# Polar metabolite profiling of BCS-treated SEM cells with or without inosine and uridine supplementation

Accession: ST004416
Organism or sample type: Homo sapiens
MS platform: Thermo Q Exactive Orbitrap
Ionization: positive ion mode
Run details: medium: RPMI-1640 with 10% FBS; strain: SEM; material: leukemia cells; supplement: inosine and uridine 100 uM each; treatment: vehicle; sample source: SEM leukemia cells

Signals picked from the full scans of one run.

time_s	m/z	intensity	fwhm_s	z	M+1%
457	306.099	2.0e5	14	-	-
457	219.995	1.8e5	27	-	-
457	454.119	1.7e5	27	-	-
457	264.071	1.7e5	20	-	-
457	310.310	1.6e5	18	-	-
457	400.145	1.6e5	20	-	-
457	398.129	1.6e5	18	-	-
457	784.583	1.5e5	5	-	-
457	152.047	1.5e5	114	-	-
459	296.097	7.0e5	17	-	-
459	301.053	4.7e5	36	-	-
459	199.060	4.6e5	9	-	-
459	251.124	4.5e5	20	-	-
459	395.047	4.5e5	14	-	-
459	375.091	4.3e5	17	-	-
459	373.054	3.2e5	16	-	-
459	386.129	2.8e5	12	-	-
459	416.139	2.5e5	9	-	-
459	196.064	2.2e5	15	-	-
459	129.139	2.2e5	16	-	-
459	164.092	2.1e5	27	-	-
459	162.076	2.0e5	50	-	-
459	426.124	1.7e5	28	-	-
460	225.048	5.1e5	16	-	-
460	72.081	4.0e5	12	-	-
460	258.224	3.6e5	9	-	-
460	188.176	3.3e5	37	-	-
460	124.073	2.8e5	15	-	-
460	368.099	2.7e5	13	-	-
460	293.010	2.4e5	14	-	-
460	134.081	2.3e5	49	-	-
460	209.154	2.1e5	119	-	-
460	345.056	2.0e5	15	-	-
460	172.133	1.9e5	32	-	-
460	230.186	1.8e5	9	-	-
460	174.128	1.6e5	37	-	-
461	270.148	3.0e5	22	-	-
461	258.084	3.0e5	18	-	-
461	147.092	2.9e5	109	-	-
461	394.134	2.8e5	24	-	-
461	409.077	2.7e5	16	-	-
461	366.139	1.3e5	20	-	-
461	144.066	1.0e5	18	-	-
462	722.508	2.0e5	13	-	-
462	159.113	1.7e5	28	-	-
462	192.123	1.6e5	16	-	-
462	150.112	1.1e5	22	-	-
463	252.108	1.4e5	12	-	-
463	309.129	1.2e5	10	-	-
464	129.102	1.7e5	131	-	-
464	518.256	9.7e4	6	-	-
466	250.165	2.6e5	35	-	-
466	128.143	1.4e5	18	-	-
466	153.091	1.4e5	17	-	-
466	411.077	1.3e5	8	-	-
466	380.118	1.1e5	12	-	-
467	281.098	4.9e5	14	-	-
467	178.123	2.8e5	21	-	-
467	228.111	2.7e5	12	-	-
467	297.092	1.4e5	12	-	-
467	123.092	1.4e5	21	-	-
467	192.040	9.9e4	13	-	-
468	72.081	3.5e5	9	-	-
468	146.165	2.9e5	37	-	-
468	285.104	1.3e5	10	-	-
468	192.087	1.2e5	16	-	-
468	813.682	1.2e5	16	-	-
468	188.128	1.1e5	13	-	-
468	784.583	1.0e5	9	-	-
468	371.315	1.0e5	20	-	-
468	171.040	9.0e4	12	-	-
468	183.102	8.5e4	9	-	-
468	368.315	8.5e4	14	-	-
469	248.035	4.8e5	17	-	-
469	170.118	2.4e5	132	-	-
469	339.108	1.4e5	8	-	-
469	277.199	1.1e5	21	-	-
469	199.144	1.0e5	14	-	-
470	288.069	2.3e5	12	-	-
470	230.175	1.5e5	14	-	-
470	283.078	1.4e5	18	-	-
470	190.050	1.4e5	41	-	-
470	172.062	1.2e5	15	-	-
470	340.348	8.8e4	9	-	-
471	412.389	1.7e5	16	-	-
471	73.790	1.6e5	12	-	-
471	133.063	1.1e5	5	-	-
471	168.066	9.3e4	12	-	-
471	274.274	8.8e4	6	-	-
471	433.331	8.4e4	14	-	-
471	458.307	8.1e4	8	-	-
471	182.033	8.0e4	8	-	-
472	463.088	3.4e5	17	-	-
472	687.099	8.5e4	14	-	-
472	141.999	8.2e4	8	-	-
472	216.159	7.0e4	7	-	-
474	419.081	4.2e5	37	1	22
474	302.243	1.2e5	7	-	-
474	462.092	1.2e5	8	-	-
475	234.061	3.4e5	29	-	-
